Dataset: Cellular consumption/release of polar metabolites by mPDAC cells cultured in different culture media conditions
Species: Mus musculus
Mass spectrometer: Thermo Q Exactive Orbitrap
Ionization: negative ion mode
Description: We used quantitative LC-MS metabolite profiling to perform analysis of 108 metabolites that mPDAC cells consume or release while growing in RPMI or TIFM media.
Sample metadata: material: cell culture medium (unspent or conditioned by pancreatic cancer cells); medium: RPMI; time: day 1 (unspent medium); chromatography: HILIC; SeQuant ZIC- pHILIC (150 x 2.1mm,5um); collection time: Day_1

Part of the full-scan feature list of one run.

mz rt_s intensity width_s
150.018 431 9.9e4 22
309.016 431 9.8e4 34
123.298 431 4.6e4 24
118.817 431 2.4e4 19
309.024 431 2.2e4 32
411.496 431 2.1e4 37
146.692 431 1.9e4 25
121.234 431 1.8e4 25
405.977 431 1.8e4 10
267.113 432 1.7e5 17
129.033 432 1.0e5 20
227.962 432 8.7e4 14
134.050 432 7.3e4 22
284.079 432 7.0e4 16
159.542 432 5.8e4 16
289.096 432 3.2e4 14
351.075 432 3.1e4 25
159.601 432 2.9e4 43
523.384 432 2.3e4 22
294.401 432 2.1e4 38
586.759 432 2.1e4 62
97.989 432 2.1e4 18
158.589 432 1.9e4 19
144.137 432 1.9e4 14
162.539 432 1.8e4 31
301.241 432 1.8e4 6
128.040 434 1.9e5 22
384.998 434 1.5e5 32
279.062 434 5.8e4 14
155.035 434 5.6e4 22
201.041 434 5.0e4 19
133.039 434 3.9e4 17
354.094 434 3.8e4 23
190.011 434 3.3e4 22
218.006 434 3.0e4 22
350.364 434 2.4e4 16
250.851 434 2.1e4 89
261.093 434 1.8e4 18
118.967 434 1.7e4 17
304.000 435 1.3e5 32
